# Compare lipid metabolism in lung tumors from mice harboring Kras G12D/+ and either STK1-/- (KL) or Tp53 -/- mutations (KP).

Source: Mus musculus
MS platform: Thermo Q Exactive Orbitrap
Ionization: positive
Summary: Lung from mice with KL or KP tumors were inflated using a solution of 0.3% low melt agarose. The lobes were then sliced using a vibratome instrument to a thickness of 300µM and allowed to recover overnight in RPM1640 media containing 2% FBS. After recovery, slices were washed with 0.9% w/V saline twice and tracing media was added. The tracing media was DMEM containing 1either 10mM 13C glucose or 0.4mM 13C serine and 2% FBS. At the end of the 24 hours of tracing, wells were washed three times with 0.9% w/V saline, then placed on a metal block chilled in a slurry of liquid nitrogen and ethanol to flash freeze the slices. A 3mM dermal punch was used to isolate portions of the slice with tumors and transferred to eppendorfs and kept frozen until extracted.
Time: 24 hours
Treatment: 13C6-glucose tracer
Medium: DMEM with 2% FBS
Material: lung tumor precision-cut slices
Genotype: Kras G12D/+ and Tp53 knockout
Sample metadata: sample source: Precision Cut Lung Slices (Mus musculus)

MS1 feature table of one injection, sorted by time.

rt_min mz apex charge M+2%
10.00 967.591 2.9e6 1 -
10.00 791.467 8.7e5 1 14
10.01 786.512 1.8e6 1 12
10.02 512.197 2.0e6 1 -
10.02 832.959 1.9e6 2 -
10.03 860.314 1.2e6 1 13
10.03 1153.720 1.2e6 1 28
10.03 577.519 9.0e5 1 -
10.04 943.591 7.2e6 1 -
10.04 911.587 6.0e6 1 16
10.04 914.597 1.6e6 1 20
10.04 948.547 8.2e5 1 -
10.05 749.543 3.3e6 - -
10.06 759.929 1.5e6 2 -
10.08 657.235 4.1e6 1 7
10.08 775.561 1.1e6 1 -
10.08 1518.853 9.4e5 1 36
10.09 510.452 5.1e6 1 -
10.09 862.625 2.6e6 1 15
10.09 512.458 1.8e6 1 -
10.09 1540.835 8.2e5 1 38
10.09 1065.704 8.0e5 1 30
10.11 945.604 2.3e6 1 16
10.11 583.444 8.6e5 1 -
10.12 580.433 2.6e6 1 14
10.15 694.502 1.4e6 1 16
10.15 697.512 1.2e6 1 19
10.16 777.574 9.2e5 - -
10.18 772.548 5.8e6 1 -
10.18 749.543 5.1e6 1 -
10.18 817.483 8.1e5 1 -
10.19 812.527 1.9e6 1 -
10.20 1169.715 1.3e6 1 30
10.20 1054.624 1.1e6 1 -
10.21 606.449 3.8e6 1 12
10.21 609.459 1.8e6 1 29
10.22 924.782 8.1e6 1 -
10.22 1006.623 1.4e6 1 26
10.22 822.548 1.3e6 1 13
10.22 816.575 9.6e5 1 -
10.22 990.557 9.2e5 1 23
10.23 1030.623 2.5e6 1 27
10.23 988.612 2.1e6 1 20
10.24 774.565 2.8e6 - -
10.24 1156.739 9.6e5 1 19
10.24 1153.720 8.8e5 1 33
10.25 627.534 2.1e6 1 14
10.25 646.540 2.1e6 1 15
10.25 940.611 1.8e6 1 21
10.25 966.557 1.8e6 1 18
10.25 603.534 1.2e6 1 12
10.28 975.617 1.2e6 1 25
10.28 749.550 8.3e5 - -
10.29 638.319 1.7e6 1 -
10.29 547.472 1.5e6 1 -
10.29 900.547 9.7e5 1 -
10.30 697.657 6.1e6 1 13
10.33 884.543 8.3e6 1 18
10.33 890.563 4.2e6 1 -
10.33 873.537 1.9e6 - -
10.33 895.519 1.1e6 1 -
10.33 800.533 9.1e5 1 -
10.33 849.506 7.3e6 1 15
10.33 855.526 3.5e6 1 10
10.33 867.517 3.3e6 1 15
10.33 831.496 2.2e6 1 18
10.33 889.499 2.0e6 1 -
10.33 852.516 1.2e6 1 22
10.33 837.516 9.9e5 1 15
10.34 536.467 2.7e6 1 21
10.34 663.519 8.9e5 1 72
10.35 653.485 3.8e6 1 35
10.35 657.499 1.2e6 1 -
10.35 659.506 1.2e6 1 93
10.36 825.506 2.6e6 1 -
10.36 775.557 2.0e6 1 -
10.36 755.517 1.7e6 1 -
10.36 843.518 1.3e6 1 13
10.36 831.526 1.1e6 1 -
10.36 807.496 8.6e5 1 -
10.37 650.475 2.5e6 1 31
10.37 860.544 2.2e6 1 18
10.37 585.240 1.1e6 1 -
10.37 866.563 8.6e5 1 -
10.37 590.480 8.0e5 1 -
10.38 836.544 4.1e6 1 15
10.38 819.517 2.7e6 1 12
10.38 842.564 1.7e6 1 12
10.38 987.618 1.5e6 - -
10.38 786.575 1.1e6 1 17
10.38 825.536 1.0e6 1 -
10.38 854.539 8.9e5 - -
10.39 801.506 5.0e6 1 16
10.39 807.526 2.1e6 1 15
10.39 783.496 1.9e6 1 14
10.39 841.499 1.6e6 1 -
10.39 945.572 1.1e6 1 -
10.39 921.572 9.1e5 1 20
10.39 804.516 8.3e5 1 31
10.39 839.553 8.0e5 1 20
10.40 754.512 1.2e6 - -
10.40 547.520 4.9e6 1 7
10.41 921.608 1.9e6 1 -
10.42 777.506 1.4e6 - -
10.42 777.584 1.0e6 - -
10.42 992.739 9.4e5 - -
10.42 788.543 8.2e5 1 -
10.43 540.503 5.2e6 1 7
10.43 798.564 9.1e5 1 -
10.44 621.376 1.7e6 - -
10.44 729.544 1.5e6 1 -
10.45 934.640 2.9e6 1 21
10.45 673.528 2.4e6 1 14
10.45 776.580 2.3e6 - -
10.46 573.488 5.2e6 1 -
10.46 969.607 4.4e6 1 -
10.46 762.528 2.7e6 1 14
10.46 632.465 2.5e6 1 22
10.46 635.475 1.8e6 1 -
10.46 963.618 1.8e6 1 -
10.46 725.512 1.3e6 1 16
10.46 857.517 1.3e6 1 -
10.46 600.497 1.3e6 1 -
10.46 637.481 1.1e6 1 55
10.46 1014.629 1.1e6 1 -
10.46 597.487 3.3e6 1 11
10.46 874.544 1.8e6 1 -
10.46 745.501 1.4e6 1 -
10.48 576.497 1.7e6 1 -
10.48 851.522 1.2e6 1 22
10.48 649.407 9.1e5 1 -
10.49 660.304 9.8e5 1 -
10.49 650.513 8.9e5 1 -
10.49 950.563 8.7e5 1 -
10.50 927.568 1.0e6 1 -
10.52 903.568 2.5e6 1 -
10.52 995.587 1.1e6 1 27
10.53 886.541 1.4e6 1 20
10.53 862.541 1.4e6 1 -
10.53 971.621 1.2e6 1 24
10.53 879.570 2.0e6 1 12
10.53 538.522 1.3e6 1 -
10.53 971.587 1.3e6 1 23
10.53 859.533 8.2e5 - -
10.54 526.482 4.7e6 1 18
10.54 712.512 2.3e6 1 9
10.54 536.515 1.5e6 1 -
10.54 534.509 1.4e6 1 -
10.54 544.542 1.0e6 1 -
10.54 546.549 1.0e6 1 -
10.54 548.556 1.0e6 1 -
10.54 540.529 9.5e5 1 -
10.54 678.508 8.3e5 - -
10.54 701.506 8.1e5 1 -
10.55 947.622 2.8e6 1 19
10.55 668.634 2.4e6 1 -
10.55 695.485 1.4e6 1 -
10.55 718.532 1.2e6 1 22
10.55 947.586 1.1e6 1 23
10.55 532.502 1.0e6 - -
10.55 542.536 8.0e5 - -
10.56 860.543 1.3e6 1 -
10.56 1008.639 1.2e6 1 22
10.57 814.544 5.0e6 1 12
10.57 621.376 2.5e6 1 -
10.57 819.499 1.2e6 1 -
10.58 720.517 1.7e6 1 -
10.58 623.385 1.4e6 1 -
10.58 680.522 1.0e6 1 -
10.58 763.512 8.6e5 1 42
10.59 777.506 1.6e6 - -
10.60 647.503 1.1e6 1 -
10.60 759.496 8.0e5 1 -
10.60 605.550 1.7e6 1 -
10.60 795.517 1.5e6 1 -
10.60 836.544 1.4e6 - -
10.60 818.564 1.0e6 1 -
10.61 897.571 3.0e6 1 14
10.61 812.544 2.6e6 1 -
10.61 809.517 1.4e6 1 -
10.61 826.543 1.2e6 - -
10.62 747.517 8.3e5 1 -
10.63 771.517 4.2e6 1 10
10.63 793.499 1.5e6 1 -
10.63 700.491 1.3e6 1 -
10.63 703.500 9.6e5 1 -
10.64 794.563 1.7e6 1 -
10.64 711.495 8.3e5 1 -
10.65 778.523 3.4e6 1 13
10.65 781.532 1.2e6 - -
10.65 849.694 1.0e6 1 24
10.67 989.633 2.6e6 1 25
10.67 852.704 1.2e6 - -
10.67 679.500 4.7e6 1 17
10.67 676.490 4.6e6 1 18
10.67 608.464 2.5e6 - -
10.67 743.483 2.1e6 1 -
10.67 562.531 2.0e6 1 -
10.67 908.595 1.5e6 - -
10.67 884.595 1.1e6 1 -
10.67 558.517 8.9e5 - -
10.68 854.538 8.2e6 1 14
10.68 721.501 6.3e6 1 10
10.68 857.548 2.2e6 1 16
10.68 564.537 2.0e6 1 -
10.68 560.524 1.6e6 - -
10.68 1430.836 1.6e6 1 32
10.68 566.544 1.3e6 - -
10.68 882.754 1.1e6 - -
10.68 754.579 1.0e6 - -
10.68 715.921 9.8e5 2 -
10.68 561.527 9.8e5 - -
10.69 744.547 3.4e6 1 10
10.69 727.521 2.1e6 1 -
10.69 809.542 1.6e6 1 -
10.69 844.580 1.2e6 1 -
10.69 667.501 1.2e6 - -
10.70 838.559 2.9e6 1 15
10.70 766.522 2.7e6 1 -
10.70 905.514 2.0e6 1 16
10.70 664.490 1.0e6 1 -
10.70 827.550 9.2e5 1 -
10.71 821.532 2.0e6 1 -
10.71 741.537 1.2e6 1 -
10.71 911.595 1.1e6 1 87
10.71 734.496 1.1e6 1 -
10.71 724.511 9.6e5 - -
10.72 803.521 4.0e6 1 13
10.72 909.588 2.3e6 - -
10.72 875.789 2.1e6 - -
10.72 785.511 1.6e6 1 -
10.72 636.546 1.4e6 1 91
10.72 634.539 1.1e6 1 -
10.72 753.516 1.0e6 1 -
10.72 915.609 9.5e5 - -
10.72 988.611 8.0e5 - -
10.72 771.553 7.9e5 - -
10.73 929.575 4.0e6 1 -
10.73 777.573 2.8e6 1 -
10.73 979.591 2.2e6 1 26
10.73 947.779 1.8e6 - -
10.73 892.563 1.7e6 1 37
10.73 944.770 1.5e6 1 35
10.73 753.574 1.4e6 - -
10.73 913.580 1.3e6 1 -
10.73 750.564 1.2e6 1 -
10.73 985.602 1.0e6 1 -
10.73 802.596 1.0e6 - -
10.73 964.612 9.8e5 - -
10.73 916.590 9.5e5 1 46
10.73 555.292 9.4e5 - -
10.73 805.541 8.3e5 - -
10.73 886.767 7.9e5 - -
10.74 774.564 8.4e6 1 11
10.74 872.576 1.3e6 1 106
10.74 773.616 9.5e5 1 -
10.74 634.480 8.3e5 - -
10.74 885.589 4.5e6 1 34
10.74 930.790 4.2e6 1 23
10.74 889.580 3.3e6 1 20
10.74 874.786 2.8e6 - -
10.74 961.602 2.5e6 1 20
10.74 865.580 2.4e6 1 -
10.74 937.602 1.7e6 1 -
10.74 608.533 1.4e6 - -
10.74 892.590 1.3e6 1 37
10.74 889.603 1.3e6 1 -
10.74 790.559 1.1e6 - -
10.74 910.592 9.7e5 - -
10.74 758.569 9.4e5 - -
10.75 729.516 3.7e6 1 20
10.75 868.563 3.5e6 1 38
10.75 612.546 2.9e6 1 -
10.75 614.553 2.6e6 1 -
10.75 610.539 2.2e6 1 -
10.75 1184.770 2.2e6 1 43
10.75 755.521 1.9e6 1 -
10.75 861.588 1.9e6 1 32
10.75 891.610 1.8e6 1 58
10.75 616.560 1.7e6 1 27
10.75 844.562 1.7e6 1 45
10.75 1721.068 1.6e6 1 44
10.75 804.539 1.6e6 - -
10.75 857.515 1.5e6 1 -
10.75 709.530 1.4e6 1 97
10.75 1718.057 1.4e6 1 58
10.75 737.511 1.3e6 - -
10.75 866.557 1.3e6 1 -
10.75 885.764 1.3e6 - -
10.75 606.526 1.2e6 - -
10.75 609.536 1.2e6 - -
10.75 880.775 1.1e6 1 -
10.75 713.543 1.0e6 1 -
10.75 960.630 1.0e6 1 80
10.75 1040.644 9.8e5 1 -
10.75 773.532 9.3e5 1 -
10.75 807.548 9.2e5 - -
10.75 867.609 7.9e5 - -
10.76 926.596 6.0e6 1 17
10.76 883.581 1.7e6 1 -
10.76 1694.057 1.1e6 1 73
10.76 607.530 8.1e5 - -
10.78 955.591 3.4e6 1 -
10.79 512.467 5.5e6 1 20
10.79 647.422 3.4e6 1 11
10.79 664.602 2.8e6 1 -
10.79 657.234 2.7e6 - -
10.79 881.515 2.1e6 1 -
10.79 665.432 1.4e6 1 -
10.79 959.524 1.0e6 2 -
10.79 767.596 8.8e5 - -
10.80 722.532 7.6e6 1 14
10.80 800.580 2.0e6 1 -
10.80 1243.752 1.3e6 1 -
10.80 537.487 1.2e6 - -
10.80 884.806 1.0e6 - -
10.80 687.543 9.6e5 1 -
10.80 893.674 9.0e5 - -
10.81 725.543 5.9e6 1 16
10.81 923.621 1.5e6 1 -
10.81 818.563 7.2e6 1 -
10.81 801.536 2.9e6 1 -
10.81 798.563 9.8e5 - -
10.82 795.516 6.9e6 1 -
10.82 815.552 1.8e6 1 34
10.82 811.522 1.5e6 - -
10.83 702.506 7.9e6 1 16
10.83 997.602 5.7e6 1 21
10.83 808.512 3.8e6 1 17
10.83 926.574 2.1e6 1 21
10.83 652.528 1.8e6 1 -
10.83 1000.612 1.7e6 1 34
10.83 828.564 1.6e6 1 -
10.83 845.590 1.5e6 1 -
10.83 909.549 1.1e6 - -
10.83 828.596 8.6e5 1 78
10.83 826.592 8.0e5 - -
10.84 774.527 2.4e6 - -
10.84 857.781 2.2e6 - -
10.84 778.592 1.3e6 - -
10.84 801.553 1.2e6 1 -
10.84 809.542 1.1e6 1 -
10.84 912.558 9.5e5 1 -
10.85 771.517 7.0e6 1 12
10.85 794.563 6.1e6 1 -
10.85 588.546 3.8e6 1 -
10.85 777.537 3.3e6 1 -
10.85 590.553 3.1e6 1 -
10.85 750.527 2.7e6 1 35
10.85 586.540 2.7e6 1 -
10.85 792.556 2.0e6 1 -
10.85 584.533 1.8e6 1 -
10.85 1494.026 1.5e6 1 36
10.85 1500.047 1.5e6 1 36
10.85 582.526 1.3e6 1 -
10.85 784.610 1.1e6 - -
10.85 765.576 8.8e5 - -
10.85 820.569 8.4e5 - -
10.85 1524.047 8.3e5 1 -
10.85 761.564 8.0e5 - -
10.86 767.553 4.7e6 1 35
10.86 592.560 2.5e6 1 23
10.86 769.499 2.4e6 - -
10.86 1527.049 1.2e6 1 51
10.86 915.597 1.2e6 - -
10.86 781.599 8.8e5 - -
10.86 735.574 8.4e5 - -
10.86 791.575 8.4e5 - -
10.86 1635.067 8.2e5 1 -
10.87 881.585 6.7e6 1 -
10.87 750.565 1.8e6 1 -
10.87 994.785 1.4e6 - -
10.87 763.570 9.1e5 - -
10.87 949.602 7.6e6 - -
10.87 976.612 3.4e6 1 -
10.87 865.562 2.5e6 - -
10.87 916.599 2.2e6 1 28
10.87 538.483 1.8e6 1 -
10.87 894.579 1.6e6 1 -
10.87 782.603 1.4e6 1 -
10.87 614.485 9.8e5 - -
10.87 891.596 7.9e5 - -
10.88 611.475 3.9e6 1 -
10.88 952.613 2.4e6 1 15
10.88 911.605 2.3e6 1 -
10.88 744.517 1.1e6 1 -
10.88 615.488 1.1e6 - -
10.88 770.503 1.0e6 - -
10.88 797.595 9.4e5 - -
10.88 768.518 9.2e5 1 -
10.89 1244.785 1.5e6 1 -
10.89 613.481 1.4e6 - -
10.89 787.522 1.2e6 - -
10.90 784.512 5.7e6 1 14
10.90 760.512 5.2e6 1 13
10.90 785.543 1.7e6 1 -
10.90 862.625 1.4e6 1 -
10.90 761.544 1.2e6 1 -
10.90 858.784 1.0e6 - -
10.90 995.788 1.0e6 - -
